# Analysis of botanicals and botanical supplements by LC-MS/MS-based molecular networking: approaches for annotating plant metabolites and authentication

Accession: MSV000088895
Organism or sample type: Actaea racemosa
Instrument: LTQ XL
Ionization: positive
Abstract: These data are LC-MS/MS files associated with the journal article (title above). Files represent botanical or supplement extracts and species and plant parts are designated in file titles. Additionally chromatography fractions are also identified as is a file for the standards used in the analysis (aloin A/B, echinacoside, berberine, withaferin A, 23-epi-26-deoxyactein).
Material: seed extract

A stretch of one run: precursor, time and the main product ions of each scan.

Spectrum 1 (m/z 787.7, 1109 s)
491.6, 1
551.6, 6
569.5, 31
622.5, 2
623.7, 3
653.7, 1
665.6, 2
681.8, 2
682.9, 3
683.7, 32
700.8, 2
701.6, 4
725.7, 13
727.0, 4
727.7, 25
743.6, 100
751.6, 1
769.6, 18

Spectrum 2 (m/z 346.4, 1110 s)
117.0, 3
118.9, 26
183.2, 4
223.1, 1
226.3, 100
227.3, 4
228.4, 17
254.3, 72
255.4, 2
258.1, 17
277.4, 2
283.2, 1
302.1, 90
303.2, 2
329.1, 1

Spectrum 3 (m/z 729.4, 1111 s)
397.5, 8
415.4, 12
433.5, 24
451.6, 15
475.6, 14
493.6, 17
510.6, 4
511.5, 15
607.4, 4
624.6, 3
625.7, 10
629.5, 3
651.6, 21
667.4, 8
669.7, 99
684.6, 6
685.7, 56
711.6, 100

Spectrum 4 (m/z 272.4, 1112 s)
83.7, 2
85.9, 26
101.9, 1
104.0, 16
214.2, 100
215.3, 8
254.2, 1
272.3, 3

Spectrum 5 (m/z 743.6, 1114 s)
449.7, 3
492.7, 1
507.5, 5
525.5, 58
564.4, 1
609.6, 1
627.3, 1
639.6, 6
657.8, 2
681.7, 5
683.5, 6
684.9, 2
685.6, 7
699.6, 100
700.7, 1
725.0, 4
725.7, 11
728.6, 1

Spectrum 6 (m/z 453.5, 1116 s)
183.2, 4
253.3, 6
271.2, 8
319.4, 4
333.4, 3
337.3, 2
339.4, 3
347.5, 4
363.5, 5
365.3, 8
379.4, 3
381.4, 12
383.5, 4
399.5, 3
407.5, 5
417.5, 17
425.4, 5
435.5, 100

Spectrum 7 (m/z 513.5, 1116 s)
241.2, 2
259.2, 3
295.4, 2
327.2, 2
337.5, 3
339.4, 2
379.6, 2
381.4, 8
395.3, 2
397.4, 3
399.5, 10
417.6, 13
434.9, 3
435.5, 44
453.5, 100
467.5, 3
477.3, 4
495.4, 55

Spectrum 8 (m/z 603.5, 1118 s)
227.2, 7
243.2, 7
253.2, 23
269.3, 6
271.3, 21
289.2, 30
313.3, 7
321.4, 7
355.4, 12
381.4, 6
393.6, 6
417.5, 15
425.4, 7
435.5, 74
453.5, 100
471.5, 40
513.7, 6
585.6, 41

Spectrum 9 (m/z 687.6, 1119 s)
379.4, 4
393.4, 4
397.5, 6
415.4, 6
433.6, 11
451.6, 19
469.5, 7
555.6, 4
573.6, 2
601.8, 2
607.5, 2
615.6, 7
625.6, 7
626.5, 5
627.6, 67
643.6, 100
651.5, 7
669.6, 14

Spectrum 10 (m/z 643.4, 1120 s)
259.3, 1
265.2, 1
293.3, 2
317.3, 2
359.4, 3
377.4, 2
397.5, 2
405.6, 2
415.5, 7
433.5, 19
451.6, 15
475.4, 10
493.4, 10
529.4, 1
565.4, 16
583.5, 57
625.5, 100
643.5, 1

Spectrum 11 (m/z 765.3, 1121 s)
455.6, 45
479.3, 30
511.3, 26
529.4, 100
620.5, 21
647.9, 30
667.9, 69
679.6, 58
683.5, 21
695.9, 22
705.8, 38
718.4, 28
719.4, 50
720.4, 39
721.8, 49
744.4, 23
747.4, 97
751.0, 40

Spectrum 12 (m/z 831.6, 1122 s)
527.6, 4
613.5, 3
633.8, 3
683.6, 2
701.6, 2
714.6, 2
725.7, 3
727.7, 12
743.6, 3
745.5, 3
769.6, 26
771.4, 10
772.5, 2
779.3, 2
787.6, 68
813.5, 100
814.2, 2
817.9, 5

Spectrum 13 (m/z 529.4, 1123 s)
183.2, 8
267.4, 14
273.2, 5
285.2, 28
335.4, 5
351.2, 5
377.4, 9
379.4, 5
397.5, 17
405.6, 6
415.5, 18
423.5, 6
433.5, 25
451.5, 85
469.5, 82
493.4, 8
511.5, 100
529.5, 5

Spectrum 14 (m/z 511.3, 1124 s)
227.2, 3
229.2, 3
253.2, 3
257.4, 4
267.2, 10
285.2, 3
309.3, 3
331.4, 4
377.5, 3
379.5, 7
397.5, 8
415.4, 4
433.5, 35
451.6, 100
469.6, 6
475.4, 8
493.0, 11
493.6, 27

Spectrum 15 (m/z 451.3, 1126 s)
251.4, 5
255.3, 5
267.2, 17
291.2, 5
293.2, 9
321.3, 8
335.3, 6
343.5, 6
351.5, 5
361.4, 8
377.5, 5
379.2, 5
381.5, 6
393.4, 6
395.4, 5
405.6, 7
415.5, 15
433.4, 100

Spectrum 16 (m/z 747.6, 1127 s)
265.6, 9
267.3, 13
397.5, 18
433.6, 39
451.5, 65
469.5, 42
493.4, 11
503.5, 8
511.6, 57
529.6, 22
643.7, 13
669.7, 29
685.7, 37
687.6, 60
688.6, 59
703.7, 82
729.5, 100
736.0, 8

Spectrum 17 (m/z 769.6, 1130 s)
469.5, 1
491.5, 9
533.6, 2
551.5, 64
605.6, 1
611.6, 1
623.7, 2
647.6, 5
665.6, 17
683.7, 8
691.6, 4
707.7, 9
709.6, 10
725.6, 100
751.6, 10

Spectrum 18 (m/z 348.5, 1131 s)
116.9, 5
119.1, 17
135.0, 4
135.9, 24
183.0, 11
211.2, 50
212.3, 52
213.1, 5
228.1, 20
230.4, 6
238.4, 9
240.3, 100
241.4, 4
254.6, 4
256.4, 64
305.2, 8
330.4, 6
331.3, 5

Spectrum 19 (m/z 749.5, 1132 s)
271.2, 11
379.5, 10
381.4, 28
399.5, 26
417.4, 23
435.5, 40
453.6, 33
615.9, 9
617.6, 31
635.7, 11
653.5, 23
663.7, 12
671.5, 100
688.9, 18
689.6, 94
705.6, 30
730.9, 9
731.6, 39

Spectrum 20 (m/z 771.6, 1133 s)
493.6, 1
517.6, 3
535.6, 2
552.5, 1
553.6, 4
607.6, 2
649.7, 4
653.7, 1
667.6, 8
693.7, 5
709.6, 15
711.6, 13
726.8, 2
727.7, 20
753.5, 100

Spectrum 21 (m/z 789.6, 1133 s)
467.5, 1
511.2, 1
553.6, 5
571.6, 6
625.7, 1
667.6, 5
685.6, 11
703.7, 2
711.7, 2
727.7, 36
729.5, 12
743.7, 2
745.6, 100
767.4, 2
771.7, 64
789.8, 3

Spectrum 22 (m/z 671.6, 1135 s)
201.0, 7
218.9, 5
233.2, 4
253.2, 6
281.4, 4
293.1, 3
328.6, 4
365.4, 6
407.6, 5
417.3, 11
435.6, 100
453.5, 78
563.6, 13
567.6, 4
613.5, 6
627.5, 41
643.7, 5
653.4, 10

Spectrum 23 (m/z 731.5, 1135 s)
219.0, 2
363.4, 2
381.4, 3
399.6, 5
417.4, 12
435.4, 28
453.5, 33
477.5, 3
495.5, 7
513.4, 5
617.6, 3
627.5, 2
653.4, 14
671.5, 100
686.7, 3
687.7, 6
712.6, 2
713.7, 11

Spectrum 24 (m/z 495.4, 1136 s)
201.2, 4
253.3, 3
267.2, 2
269.3, 2
333.4, 1
337.5, 2
347.3, 2
349.4, 2
363.4, 3
379.4, 2
381.4, 5
399.5, 2
407.4, 2
417.5, 22
435.4, 100
437.4, 3
453.6, 2
477.6, 10

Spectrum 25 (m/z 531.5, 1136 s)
251.4, 2
253.3, 6
269.3, 2
271.3, 10
289.3, 12
329.4, 1
363.4, 2
379.5, 3
381.4, 5
383.6, 2
399.0, 3
399.6, 5
417.4, 50
435.5, 30
453.5, 73
471.5, 100
495.5, 5
513.4, 35

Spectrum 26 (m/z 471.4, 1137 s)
173.2, 3
243.2, 10
253.3, 19
271.3, 17
281.1, 3
289.2, 32
331.2, 3
337.4, 6
339.4, 4
343.5, 3
363.4, 6
379.5, 4
381.4, 16
399.4, 9
417.6, 8
425.5, 4
435.6, 67
453.5, 100

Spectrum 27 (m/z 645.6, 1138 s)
361.3, 3
379.4, 3
391.4, 3
399.5, 7
417.4, 28
435.5, 59
453.4, 16
477.4, 9
494.5, 3
495.5, 17
513.4, 6
531.6, 9
549.7, 4
567.6, 17
585.5, 100
609.6, 3
627.6, 28
645.6, 3

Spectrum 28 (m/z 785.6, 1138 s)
489.5, 1
507.5, 12
549.6, 4
567.7, 100
621.6, 9
628.1, 1
635.8, 2
639.5, 3
681.6, 25
699.7, 7
723.7, 6
725.6, 34
741.6, 79
742.6, 1
765.4, 2
766.5, 1
767.6, 30
779.3, 1

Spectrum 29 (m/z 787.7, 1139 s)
491.5, 3
509.5, 5
551.6, 9
569.5, 32
623.7, 3
629.6, 1
641.4, 3
665.6, 2
683.6, 45
701.6, 5
709.7, 1
725.6, 9
727.6, 52
741.7, 1
743.6, 100
744.4, 2
769.5, 27

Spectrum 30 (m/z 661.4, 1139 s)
353.8, 5
373.4, 3
379.5, 7
401.6, 5
433.5, 3
451.6, 10
469.5, 4
485.7, 5
511.6, 7
529.4, 6
547.5, 8
583.6, 8
601.6, 14
607.3, 2
615.3, 8
625.6, 3
633.6, 4
643.6, 100

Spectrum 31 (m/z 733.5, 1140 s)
401.4, 3
418.4, 4
419.5, 7
435.5, 3
436.5, 6
437.4, 14
453.5, 6
454.5, 13
455.6, 14
479.7, 2
496.4, 3
513.3, 3
619.5, 5
655.5, 24
671.4, 3
673.5, 100
689.6, 7
715.5, 19

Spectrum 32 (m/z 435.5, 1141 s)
145.0, 9
173.1, 7
197.1, 8
201.3, 12
239.2, 13
253.3, 25
311.4, 9
319.4, 17
321.5, 7
333.4, 10
337.4, 7
345.4, 12
349.5, 9
363.4, 13
365.5, 22
399.4, 9
407.6, 10
417.4, 100

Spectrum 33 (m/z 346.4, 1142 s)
108.9, 1
117.0, 1
118.9, 9
141.0, 3
164.1, 2
183.2, 20
211.2, 15
226.4, 23
228.2, 4
240.4, 2
254.3, 100
254.9, 2
258.0, 8
302.2, 42
328.2, 1

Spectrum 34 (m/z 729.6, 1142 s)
307.3, 3
377.4, 4
397.4, 6
415.5, 9
433.5, 19
451.5, 9
475.6, 10
493.6, 13
511.5, 4
607.7, 2
615.5, 5
625.6, 9
651.6, 26
667.6, 6
669.5, 79
685.6, 58
711.7, 100
717.1, 2

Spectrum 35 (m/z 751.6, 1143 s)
364.4, 18
400.5, 20
417.5, 17
435.4, 27
436.5, 17
437.6, 36
453.7, 17
455.6, 36
514.4, 24
619.7, 47
655.6, 25
673.6, 100
683.5, 17
691.1, 40
691.7, 63
707.3, 24
715.9, 15
733.4, 100

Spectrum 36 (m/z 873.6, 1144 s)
413.4, 4
491.6, 3
509.6, 6
551.6, 6
569.5, 18
683.6, 3
707.8, 5
725.7, 11
735.7, 4
767.7, 5
769.6, 35
785.7, 12
795.5, 22
811.8, 5
813.5, 100
814.3, 3
829.7, 17
855.7, 22

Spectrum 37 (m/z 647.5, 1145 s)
362.4, 7
418.5, 9
419.5, 22
435.4, 16
436.5, 12
437.5, 31
453.5, 5
455.5, 10
478.8, 6
495.7, 10
496.6, 8
497.5, 21
515.4, 9
533.5, 5
569.6, 6
586.8, 16
587.6, 100
629.6, 10

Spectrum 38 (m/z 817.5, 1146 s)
275.5, 3
305.3, 3
397.5, 2
417.6, 13
435.6, 26
477.3, 8
495.6, 4
640.5, 3
664.5, 4
713.7, 5
729.9, 2
739.5, 8
755.6, 4
757.7, 100
759.2, 5
773.5, 18
799.6, 28
805.5, 3

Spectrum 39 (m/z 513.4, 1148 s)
241.4, 4
259.3, 5
309.3, 4
327.5, 2
363.4, 7
365.3, 3
375.2, 4
379.5, 3
380.7, 3
381.5, 15
397.3, 3
399.4, 15
407.7, 2
417.3, 24
435.4, 65
453.4, 97
477.4, 5
495.4, 100

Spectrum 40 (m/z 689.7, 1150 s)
201.1, 9
253.2, 6
321.4, 5
341.2, 8
347.3, 9
363.4, 6
365.6, 11
381.4, 15
383.3, 9
399.5, 31
417.4, 17
435.5, 50
453.5, 100
471.4, 16
627.7, 7
645.6, 24
653.5, 6
671.5, 83

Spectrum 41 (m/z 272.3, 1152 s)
84.8, 1
86.0, 3
102.0, 2
103.9, 100
125.9, 2
193.1, 2
198.3, 3
214.3, 27
215.3, 2
217.0, 2
226.2, 1
231.0, 1
241.9, 2
244.2, 7
245.3, 1
251.5, 1
254.1, 13
257.4, 3

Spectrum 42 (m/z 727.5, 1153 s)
329.1, 2
413.5, 6
431.4, 10
449.4, 8
473.5, 6
491.4, 4
509.4, 7
553.6, 2
623.6, 5
641.9, 2
653.6, 7
665.6, 2
667.6, 66
683.6, 100
697.5, 5
709.5, 15
712.6, 5
727.6, 3

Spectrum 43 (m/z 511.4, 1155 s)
227.2, 3
255.2, 3
267.5, 3
293.3, 3
325.5, 3
349.5, 3
377.3, 6
379.4, 10
393.2, 3
395.3, 6
397.5, 10
415.4, 9
423.4, 3
433.5, 46
451.5, 100
475.5, 10
481.6, 4
493.5, 46

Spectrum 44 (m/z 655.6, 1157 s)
459.6, 14
475.5, 100
493.6, 15
505.8, 10
551.7, 9
553.7, 8
565.6, 12
569.7, 59
583.5, 10
595.5, 20
597.4, 8
598.6, 7
601.3, 7
611.7, 11
622.0, 12
627.3, 7
637.4, 23
655.7, 36

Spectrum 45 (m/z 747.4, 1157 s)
415.6, 20
451.5, 28
493.4, 31
511.3, 41
607.8, 24
615.4, 19
661.7, 22
667.6, 37
669.6, 30
685.7, 26
687.5, 54
688.5, 17
691.4, 19
702.6, 24
703.5, 74
729.0, 68
729.7, 100
736.1, 22

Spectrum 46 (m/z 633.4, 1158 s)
233.6, 27
283.4, 14
345.3, 14
349.2, 24
356.8, 30
367.4, 14
435.4, 67
453.5, 100
487.6, 14
495.6, 24
509.9, 18
561.8, 13
565.0, 13
571.1, 54
578.2, 49
587.8, 17
611.7, 13
615.5, 62

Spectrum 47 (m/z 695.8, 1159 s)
431.3, 34
435.6, 22
477.6, 52
531.6, 34
579.5, 28
610.7, 23
611.8, 31
623.4, 28
635.8, 66
637.6, 30
651.3, 25
653.6, 46
654.7, 26
659.8, 23
677.7, 40
681.4, 40
685.7, 44
695.8, 100

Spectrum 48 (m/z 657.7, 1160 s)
393.5, 4
453.7, 7
476.9, 9
477.5, 27
489.5, 6
494.7, 15
496.8, 6
518.8, 5
537.7, 4
570.7, 6
571.7, 11
609.8, 5
621.6, 6
627.8, 4
629.2, 5
639.6, 12
640.7, 10
657.7, 100

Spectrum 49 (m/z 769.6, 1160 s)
473.5, 4
491.5, 6
533.4, 11
551.6, 69
605.6, 3
623.6, 2
635.6, 1
655.6, 2
665.6, 42
683.6, 6
707.6, 2
709.7, 16
723.7, 1
725.5, 100
751.5, 2

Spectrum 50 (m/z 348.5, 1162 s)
114.9, 12
116.9, 46
119.0, 17
134.9, 9
136.0, 10
183.1, 2
184.2, 2
185.1, 2
212.2, 100
213.6, 6
214.3, 74
215.3, 4
228.3, 8
230.3, 7
240.3, 6
256.3, 5
304.2, 2
330.4, 2

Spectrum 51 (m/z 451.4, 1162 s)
307.4, 6
309.4, 4
317.4, 5
335.4, 7
337.3, 4
345.5, 5
353.4, 4
361.3, 7
363.5, 6
377.4, 8
379.5, 9
381.5, 13
387.3, 5
393.5, 8
405.6, 6
415.5, 15
423.5, 9
433.5, 100

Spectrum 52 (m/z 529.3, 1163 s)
327.2, 2
371.5, 3
375.4, 4
379.5, 7
387.5, 2
393.3, 3
395.4, 3
397.5, 19
403.4, 3
411.2, 4
415.4, 10
429.6, 3
433.4, 22
450.9, 4
451.6, 44
469.5, 27
493.5, 16
511.3, 100

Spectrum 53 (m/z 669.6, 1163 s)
361.5, 1
405.5, 2
415.5, 2
433.5, 23
450.5, 2
451.6, 12
565.6, 1
597.6, 3
607.6, 2
625.6, 100
651.7, 2

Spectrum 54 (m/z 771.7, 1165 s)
493.6, 3
535.5, 3
551.5, 6
552.5, 11
553.5, 24
607.5, 3
665.5, 3
666.8, 8
667.6, 34
683.6, 3
685.6, 7
693.6, 2
709.6, 5
711.7, 19
725.7, 5
727.5, 100
728.6, 2
753.6, 9

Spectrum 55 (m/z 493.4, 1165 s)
237.3, 3
263.2, 2
309.3, 3
317.4, 3
319.4, 2
335.3, 4
343.3, 3
359.3, 2
361.3, 9
377.6, 3
379.4, 16
391.3, 2
397.6, 3
415.5, 25
433.5, 100
435.4, 2
451.6, 3
475.5, 15

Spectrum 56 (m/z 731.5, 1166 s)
417.4, 19
434.8, 14
435.5, 29
452.5, 13
453.4, 9
477.6, 8
495.6, 13
512.6, 6
616.5, 7
652.5, 16
653.5, 17
670.0, 7
670.7, 35
671.5, 100
686.6, 64
687.6, 34
712.5, 23
713.7, 22

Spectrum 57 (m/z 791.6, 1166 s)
665.6, 12
687.6, 1
705.6, 100
706.6, 1
729.1, 1
729.7, 5
745.7, 1
746.8, 2
747.6, 25
769.5, 5
773.7, 10

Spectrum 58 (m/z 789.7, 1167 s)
511.7, 1
553.5, 3
569.8, 2
570.7, 1
571.6, 5
667.7, 2
685.7, 5
703.5, 2
705.6, 1
727.6, 64
729.6, 3
745.6, 100
746.7, 2
771.6, 85
789.7, 1

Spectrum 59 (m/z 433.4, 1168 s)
199.1, 11
223.2, 10
265.4, 11
291.3, 18
307.2, 11
317.3, 10
319.4, 18
335.4, 22
343.4, 12
345.3, 10
361.4, 21
363.3, 22
375.3, 9
377.3, 19
391.6, 10
397.4, 12
405.5, 13
415.4, 100

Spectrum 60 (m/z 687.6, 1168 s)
219.0, 9
287.2, 13
317.4, 8
363.4, 8
405.5, 10
415.6, 10
433.4, 48
435.5, 10
451.4, 100
453.5, 7
469.5, 55
475.4, 9
557.6, 14
615.4, 10
627.6, 17
643.7, 22
669.6, 77
675.5, 9

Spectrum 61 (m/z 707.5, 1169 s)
256.3, 16
343.2, 7
377.3, 7
399.6, 14
453.6, 8
519.4, 13
535.4, 10
549.6, 11
625.8, 9
636.0, 9
645.7, 16
662.5, 9
663.7, 18
665.5, 23
671.4, 17
688.2, 10
689.4, 100
707.8, 15

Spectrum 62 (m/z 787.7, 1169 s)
533.5, 1
536.5, 3
551.6, 40
569.5, 100
665.7, 5
683.6, 13
701.6, 5
709.6, 5
725.6, 50
727.6, 9
743.5, 92
769.1, 7
769.7, 97

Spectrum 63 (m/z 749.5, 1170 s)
271.2, 9
363.4, 10
381.5, 23
399.3, 17
417.5, 34
435.5, 47
451.4, 10
453.6, 38
471.6, 10
599.8, 9
653.6, 14
671.5, 57
673.5, 10
687.6, 10
688.5, 14
689.5, 73
731.6, 100
734.9, 10

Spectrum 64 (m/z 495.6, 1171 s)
239.3, 1
253.4, 2
309.2, 2
321.4, 2
353.4, 2
361.4, 2
363.5, 5
377.4, 1
379.4, 2
381.5, 7
399.5, 2
407.5, 1
417.5, 21
435.4, 100
437.5, 2
438.1, 2
453.4, 4
477.5, 14

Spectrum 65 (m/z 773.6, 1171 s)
476.4, 1
495.6, 2
535.6, 2
536.5, 4
537.7, 7
554.5, 5
555.6, 4
667.6, 2
668.7, 5
669.7, 23
687.6, 5
711.7, 9
712.7, 2
713.7, 10
727.7, 5
728.7, 7
729.7, 100
755.6, 11

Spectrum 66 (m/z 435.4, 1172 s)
239.2, 14
267.2, 7
291.3, 9
293.2, 9
319.5, 14
333.4, 7
337.4, 10
347.5, 10
349.5, 8
353.4, 6
361.2, 9
363.4, 9
365.3, 21
379.3, 11
389.5, 7
399.5, 10
407.4, 11
417.5, 100

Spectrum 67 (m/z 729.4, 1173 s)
309.5, 2
377.5, 3
379.5, 2
397.4, 5
415.5, 13
433.5, 21
451.5, 18
475.5, 10
493.4, 12
511.6, 3
607.7, 7
615.6, 10
625.6, 18
651.6, 31
667.5, 6
669.6, 83
685.6, 69
711.5, 100

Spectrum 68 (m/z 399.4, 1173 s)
155.1, 3
187.2, 3
191.2, 4
227.3, 3
239.2, 10
241.3, 2
255.3, 3
257.3, 8
259.2, 4
307.3, 3
311.3, 3
329.5, 5
335.5, 3
337.4, 6
345.3, 7
355.4, 12
363.3, 27
381.4, 100

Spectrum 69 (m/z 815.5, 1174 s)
305.2, 2
331.5, 2
397.5, 2
415.6, 8
433.5, 14
451.5, 7
475.4, 4
493.5, 6
667.6, 2
693.6, 6
701.6, 3
711.5, 7
727.7, 10
737.6, 18
753.6, 8
755.7, 51
771.7, 42
797.6, 100

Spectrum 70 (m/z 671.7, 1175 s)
200.9, 2
275.3, 2
337.6, 2
363.4, 3
407.4, 7
417.5, 5
423.5, 2
435.5, 51
453.5, 37
597.6, 5
599.6, 6
609.7, 6
611.6, 6
627.7, 100
628.6, 2
641.6, 9
643.9, 2
653.5, 10

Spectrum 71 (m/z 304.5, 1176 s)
90.8, 36
105.0, 3
114.9, 2
119.0, 16
134.0, 1
136.0, 100
136.9, 2
184.2, 25
185.2, 1
186.2, 3
198.1, 1
205.0, 1
212.2, 68
213.3, 2
235.2, 1
263.2, 2

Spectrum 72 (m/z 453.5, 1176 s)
239.2, 4
247.2, 5
257.2, 7
285.4, 3
319.4, 3
337.4, 4
339.4, 5
345.5, 3
351.4, 7
363.4, 5
365.4, 6
379.4, 5
381.4, 17
383.5, 7
407.5, 7
417.5, 19
425.5, 10
435.4, 100

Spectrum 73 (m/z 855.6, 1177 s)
327.2, 3
491.6, 8
551.5, 78
647.7, 4
653.6, 3
689.6, 5
707.6, 32
725.7, 8
733.6, 4
741.6, 5
749.7, 43
751.5, 19
767.6, 61
769.7, 8
793.7, 6
795.7, 16
811.7, 100
837.6, 6

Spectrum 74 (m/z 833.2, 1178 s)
509.5, 17
726.8, 18
727.9, 22
729.6, 33
744.8, 17
771.0, 22
772.8, 33
778.9, 17
787.5, 49
788.8, 100
789.8, 61
805.9, 23
806.7, 17
809.8, 22
810.8, 30
814.6, 87
815.6, 46
818.4, 55
